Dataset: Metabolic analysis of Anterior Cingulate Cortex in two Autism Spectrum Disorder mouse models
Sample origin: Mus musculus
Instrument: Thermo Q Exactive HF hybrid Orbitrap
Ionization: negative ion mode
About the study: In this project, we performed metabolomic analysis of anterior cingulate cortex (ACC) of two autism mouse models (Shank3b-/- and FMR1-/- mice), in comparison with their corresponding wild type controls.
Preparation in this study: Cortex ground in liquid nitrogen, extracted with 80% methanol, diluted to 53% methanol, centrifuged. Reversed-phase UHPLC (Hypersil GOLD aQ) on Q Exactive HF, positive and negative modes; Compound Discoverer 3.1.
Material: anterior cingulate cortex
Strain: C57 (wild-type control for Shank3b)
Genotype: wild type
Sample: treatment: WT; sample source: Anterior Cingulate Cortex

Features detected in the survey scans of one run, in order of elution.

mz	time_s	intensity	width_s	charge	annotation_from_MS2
486.865	33	4.4e6	2	-
191.984	33	3.6e6	4	1
410.939	33	3.5e6	3	-
487.863	33	3.5e6	2	-
663.826	33	3.4e6	2	-
546.886	33	3.3e6	2	-
385.937	33	2.8e6	2	1
545.888	33	2.8e6	2	-
664.824	33	2.7e6	2	1
141.017	33	2.7e6	31	1
547.884	33	2.6e6	2	-
317.977	33	2.6e6	3	-
662.828	33	2.5e6	2	-
397.920	33	2.5e6	2	-
356.908	33	2.4e6	3	-
382.944	33	2.3e6	2	-
398.917	33	2.1e6	2	-
177.969	33	2.0e6	10	1
355.910	33	1.9e6	3	-
488.861	33	1.8e6	2	1
485.867	33	1.8e6	2	-
415.929	33	1.7e6	2	1
221.959	33	1.6e6	15	1
548.883	33	1.6e6	2	1
587.899	33	1.4e6	2	-
588.897	33	1.4e6	2	-
399.915	33	1.3e6	2	-
452.927	33	1.3e6	2	-
316.980	33	1.2e6	3	-
271.941	33	2.5e6	9	-
448.901	33	2.1e6	4	-
447.904	33	2.0e6	4	-
211.920	33	1.3e6	5	-
101.061	34	1.7e6	9	-
101.061	40	1.5e6	12	-
283.265	61	5.4e6	767	-
160.936	63	1.6e6	12	-
116.929	64	8.9e6	14	-
194.906	64	1.5e6	4	-
338.989	64	4.4e7	5	1	C6H13O12P2-
303.084	64	1.4e7	4	1	spaglumic acid, C11H16N2O8 [M-H]-
285.074	64	1.2e7	4	1	C11H13N2O7-
369.000	64	4.4e6	4	1	C7H15O13P2-
395.907	64	2.9e6	4	-
399.011	64	2.6e6	4	1	C8H17O14P2-
394.909	64	1.7e6	4	-
191.020	65	3.5e7	4	1	Citric acid, C6H8O7 [M-H]-
403.010	65	2.5e6	4	1
158.940	65	2.5e6	5	-
308.956	65	2.0e6	4	1
363.879	65	1.7e6	4	-
364.876	65	1.2e6	4	-
306.961	66	5.7e6	4	-
307.959	66	4.7e6	4	-
246.940	66	3.5e6	4	1
294.994	66	1.8e6	4	-
203.948	66	1.8e6	4	-
273.967	67	1.1e7	4	1
275.089	67	1.1e7	4	1	C10H15N2O7-
401.052	67	2.3e6	4	-
232.940	67	1.7e6	4	-
249.953	67	1.3e6	4	-
219.012	67	1.2e6	4	-
133.015	68	5.5e7	6	1	C4H5O5-
275.022	68	2.7e7	4	1
274.026	68	6.2e6	4	-
349.023	68	4.7e6	3	-
333.028	68	4.2e6	4	-
268.917	68	3.8e6	4	-
184.986	68	2.9e6	5	-
112.938	68	2.9e6	4	-
290.980	68	2.8e6	4	-
138.971	68	2.5e6	4	-
421.989	68	2.3e6	3	-
166.976	68	1.7e6	5	-
289.982	68	1.5e6	4	-
161.007	68	1.5e6	3	-
331.949	68	1.3e6	4	-
332.032	68	1.2e6	5	-
178.885	68	4.3e6	4	-
356.991	68	3.3e6	3	-
266.959	68	2.1e6	3	-
519.053	68	1.8e6	3	-
434.072	68	1.6e6	3	-
344.040	68	1.4e6	4	-
174.041	69	3.1e8	5	1
259.023	69	3.6e7	4	1
130.051	69	1.3e7	5	1
115.004	69	8.8e6	7	1
168.991	69	7.0e6	4	-
357.000	69	5.8e6	3	-
196.895	69	5.2e6	4	-
114.020	69	4.8e6	5	-
289.034	69	4.1e6	5	-	C7H14O10P-
266.968	69	3.6e6	3	-
156.031	69	2.9e6	5	-	C6H6NO4-
289.116	69	2.7e6	4	-
286.925	69	2.5e6	4	-
326.990	69	2.2e6	3	-
319.044	69	2.2e6	4	-	C8H16O11P-
173.010	69	2.1e6	6	-
300.941	69	1.9e6	3	-
371.072	69	1.8e6	4	-
429.021	69	1.7e6	3	-
272.018	69	1.2e6	3	-
194.947	70	2.9e7	3	-
176.936	70	1.9e7	3	-
140.012	70	1.0e7	4	-
229.012	70	1.0e7	4	1	C5H10O8P-
216.929	70	8.5e6	3	-
314.906	70	7.7e6	3	-
294.000	70	5.7e6	3	-
292.924	70	4.4e6	3	-
237.989	70	4.3e6	3	-
244.023	70	3.2e6	4	-
378.983	70	2.9e6	3	-
330.880	70	2.7e6	2	-
329.061	70	2.6e6	3	-
158.926	70	2.4e6	3	-
198.918	70	2.2e6	3	-
300.050	70	2.1e6	4	-
476.960	70	2.0e6	2	-
475.991	70	1.8e6	3	-
599.099	70	1.7e6	4	1
248.969	70	1.7e6	5	-
357.949	70	1.7e6	3	1
333.060	70	1.7e6	4	-
343.077	70	1.6e6	4	-	C11H16N2NaO9-
288.950	70	1.4e6	3	-
378.013	70	1.2e6	4	-
146.046	71	1.2e8	5	1	C5H8NO4-
132.031	71	1.1e8	5	1	C4H6NO4-
266.005	71	5.9e6	3	-
425.082	71	5.8e6	5	1
251.990	71	4.7e6	3	-
301.066	71	4.2e6	3	-
232.903	71	3.5e6	3	-
336.888	71	3.3e6	3	-
352.862	71	2.8e6	3	-
280.037	71	2.7e6	4	-
259.971	71	2.7e6	4	-
315.082	71	2.5e6	3	-
565.049	71	2.4e6	5	1	Uridine diphosphate glucose, C15H24N2O17P2 [M-H]-
178.973	71	2.3e6	5	-
287.051	71	2.2e6	3	-
188.057	71	1.9e6	5	-	N-acetyl-dl-glutamic acid, C7H11NO5 [M-H]-
287.988	71	1.7e6	3	-
230.008	71	1.7e6	3	-
318.878	71	1.6e6	3	-
341.944	71	1.4e6	3	-
317.040	71	1.3e6	4	-
128.036	71	1.2e7	5	-	C5H6NO3-
243.967	71	6.5e6	4	-
147.030	71	6.2e6	5	-
168.044	71	4.6e6	4	-	C4H11NO4P-
129.020	71	4.2e6	6	-
168.028	71	3.6e6	4	-
242.081	71	3.3e6	5	1
221.985	71	2.7e6	8	-
413.034	71	2.6e6	5	1
154.929	71	2.3e6	3	-
363.926	71	2.0e6	3	-
303.961	71	2.0e6	3	-
379.900	71	1.9e6	3	-
281.979	71	1.6e6	4	-
204.005	71	1.5e6	3	-
321.038	71	1.4e6	3	1
124.032	71	1.3e6	5	-
215.034	72	1.8e7	3	1
134.895	72	1.4e7	3	-
239.078	72	1.2e7	5	1
135.030	72	6.6e6	4	1
136.892	72	4.4e6	3	-
293.043	72	3.7e6	3	-
259.941	72	3.3e6	3	-
279.028	72	3.0e6	3	-
249.023	72	2.7e6	3	-	C4H13N2O6S2-
309.017	72	2.1e6	4	-
406.938	72	2.0e6	4	-
165.041	72	1.7e6	3	-
295.002	72	1.6e6	3	-
307.074	72	1.5e6	3	-
161.046	72	1.4e6	5	-
287.009	72	1.3e6	3	1
124.008	73	1.5e8	5	1
175.025	73	5.4e7	4	1	C6H7O6-
179.057	73	2.0e7	5	1
271.005	73	1.3e7	4	-	C4H12N2NaO6S2-
286.979	73	1.1e7	4	-
181.967	73	5.0e6	4	-
104.036	73	2.6e6	4	-
197.940	73	2.5e6	4	-
183.964	73	1.7e6	4	-
131.047	73	1.6e6	4	-
288.976	73	1.3e6	4	-
433.976	73	1.3e6	4	-
208.985	73	1.3e6	4	-
330.999	73	1.3e6	4	-
187.043	74	6.7e7	3	-
145.062	74	6.3e7	4	1
102.056	74	1.0e7	6	1
292.059	74	6.1e6	4	1
308.033	74	4.7e6	4	1
127.052	74	4.1e6	4	1	C5H7N2O2-
308.100	74	3.3e6	4	1
313.114	74	2.4e6	4	-
206.011	74	2.4e6	7	-
203.021	74	2.0e6	4	-
257.076	75	1.2e7	4	1
236.022	75	7.4e6	4	-
269.089	75	6.4e6	4	-
251.996	75	5.2e6	4	-
230.065	75	4.4e6	4	-
227.066	75	3.6e6	6	1
118.051	75	3.5e6	5	-
216.050	75	2.1e6	4	-
146.984	75	1.8e6	4	-
201.039	76	5.3e7	4	1
217.013	76	2.0e7	4	1
273.050	76	4.3e6	4	1
214.070	76	2.0e6	4	-
184.060	76	1.8e6	7	-
243.040	76	1.8e6	6	-
200.055	76	1.8e6	5	-
246.039	76	1.3e6	4	-
171.028	77	1.4e7	5	1
187.002	77	4.9e6	4	1
242.077	78	1.4e7	4	-
258.050	78	7.0e6	4	-
298.114	78	3.6e6	4	-
293.034	78	3.0e6	4	1
314.088	78	3.0e6	4	-
277.060	78	2.4e6	4	1
294.069	78	1.4e6	5	-
128.036	79	3.8e7	5	1
283.114	79	2.7e7	4	1
299.088	79	2.5e7	4	1
212.066	79	2.0e7	5	1
130.063	79	1.9e7	5	1
228.040	79	1.3e7	5	1	C4H11N3O6P-
281.088	79	9.4e6	4	-
297.062	79	8.1e6	4	1
452.140	79	4.2e6	4	-
468.114	79	3.7e6	4	-
240.050	79	2.7e6	4	-
479.069	79	2.4e6	4	-
112.052	79	2.0e6	19	-
310.043	79	1.9e6	5	1
550.118	79	1.8e6	4	-
381.092	79	1.8e6	4	-
392.047	79	1.7e6	5	1
154.063	79	1.6e6	8	-
463.095	79	1.5e6	4	-
436.166	79	1.5e6	4	-
495.043	79	1.4e6	4	-
397.066	79	1.4e6	4	-
189.058	79	1.3e6	4	-
198.050	79	1.3e6	5	-
577.046	79	1.3e6	5	-
114.056	80	9.7e6	5	1
210.039	80	3.8e6	5	-
408.021	80	2.3e6	6	1
226.013	80	2.3e6	5	1
196.060	80	2.0e6	5	-
267.108	80	1.9e6	4	-
505.998	80	1.6e6	6	1
490.024	80	1.4e6	6	1
423.995	80	1.4e6	6	-
239.116	80	1.4e6	6	1
212.034	81	1.3e6	4	-
222.099	82	1.5e6	5	-
173.010	82	1.2e6	6	-
129.020	83	1.6e6	6	-
116.072	84	8.1e6	9	1
198.075	84	2.8e6	8	1
214.049	84	1.9e6	8	1	C5H13NO6P-
305.024	84	1.6e6	9	1
141.017	85	4.8e7	16	1
156.991	85	3.0e7	15	1
336.972	85	4.6e6	9	1
320.998	85	3.9e6	9	1
434.949	85	3.6e6	8	1
238.995	85	3.5e6	9	1
418.975	85	3.3e6	8	1
223.021	85	2.9e6	10	1
352.946	85	2.6e6	9	1
516.952	85	1.9e6	8	1
403.001	85	1.7e6	8	1
450.923	85	1.6e6	8	1
532.926	85	1.5e6	7	1
254.968	85	1.4e6	10	1
142.976	85	1.4e6	12	-
127.002	86	2.1e6	16	1
513.932	86	1.7e6	11	1
415.955	87	1.6e6	13	-
333.951	88	1.7e6	17	-
431.929	88	1.7e6	13	1
317.977	88	1.9e6	19	-
145.099	88	1.6e6	26	1
332.954	88	1.5e6	18	-
111.020	94	8.1e6	12	1
160.936	98	1.9e6	3	-
160.936	100	3.0e6	2	-
148.044	103	3.2e6	11	1
160.936	106	4.7e6	6	-
160.936	110	4.9e6	4	-
180.067	115	8.4e6	12	1	Tyrosine, C9H11NO3 [M-H]-
117.929	117	1.7e6	18	-
117.929	118	1.8e6	4	-
250.973	118	3.2e6	13	-
135.032	119	4.9e7	13	1	C5H3N4O-
234.958	119	1.7e6	11	1
327.987	119	1.5e6	12	-
251.970	119	4.4e6	14	1
250.952	120	1.4e6	10	1
151.027	120	2.0e7	12	-
130.088	125	4.0e6	1	-
117.929	127	1.9e6	17	-
160.936	128	4.9e6	16	-
243.063	129	8.8e6	13	-
236.977	129	1.2e6	480	1
234.976	133	1.8e7	486	-
160.936	136	4.9e6	50	-
130.088	138	3.3e7	7	1
115.921	138	4.6e6	77	1
307.048	139	3.8e6	8	1
306.050	139	1.5e6	8	-
131.091	139	2.1e6	7	1
117.929	139	1.8e6	25	-
116.929	144	1.4e7	2	-
235.974	146	3.0e7	486	-
236.972	148	6.6e6	485	-
218.104	152	1.4e6	9	1	pantothenic acid, C9H17NO5 [M-H]-
369.926	152	1.9e6	286	-
370.923	154	1.8e6	288	-
160.936	184	3.8e6	12	-
267.074	193	3.9e7	23	1
443.037	193	1.3e6	23	-
194.906	193	2.0e6	37	-
116.929	195	1.8e7	146	1
160.936	195	3.5e6	3	-
117.929	195	2.1e6	75	-
160.936	198	3.7e6	2	-
160.936	199	3.4e6	3	-
160.936	202	3.4e6	11	-
282.085	208	1.8e6	23	1
160.936	216	2.9e6	10	-
160.936	239	3.7e6	18	-
160.936	254	2.7e6	3	-
160.936	258	2.8e6	7	-
160.936	281	4.2e6	20	-
160.936	283	4.3e6	2	-
164.072	284	9.9e6	13	1	C9H10NO2-
117.929	284	1.7e6	631	-
160.936	288	4.9e6	10	-
160.936	296	4.4e6	8	-
203.083	368	8.2e6	6	1
130.945	466	1.3e6	114	-
130.945	468	1.3e6	1	-
121.030	470	1.3e6	7	1
130.945	501	1.6e6	37	-
1239.619	535	3.7e6	5	1
1240.121	535	2.7e6	5	1
1239.369	535	2.6e6	5	2
130.945	536	2.1e6	49	-
149.061	537	1.2e7	4	1
115.921	541	1.6e7	1	-
116.929	541	1.2e7	1	-
143.108	645	1.4e6	7	1
242.177	648	5.1e6	4	1
369.229	657	1.4e6	4	1	C20H33O6-
143.108	678	3.7e6	4	1
351.219	678	1.3e6	5	1
130.945	679	2.7e6	146	-
351.219	687	2.9e6	4	1
333.208	687	1.7e6	4	1
315.197	688	2.1e6	4	1
200.860	689	3.8e6	371	-
353.234	690	4.8e6	3	1
239.068	697	3.3e6	4	1	C10H11N2O5-
216.854	710	5.6e6	89	-
293.177	712	5.6e6	3	1
236.106	712	2.2e6	3	1
100.934	718	2.9e6	46	-
374.246	719	3.8e7	4	1	C21H32N3O3-
434.267	719	6.2e6	4	1
130.945	719	5.0e6	28	1
118.925	719	1.7e6	157	-
159.940	724	2.7e6	547	-
445.187	724	6.0e7	5	1
116.929	724	1.5e7	329	-
160.936	724	1.1e7	403	-
142.925	724	3.9e6	358	-
157.124	726	3.4e7	5	1
223.029	733	5.2e6	4	-
239.060	733	2.6e6	4	-
219.028	735	5.9e6	12	-
100.934	735	2.7e6	75	-
217.035	736	3.5e6	12	-
233.044	736	1.3e6	11	-
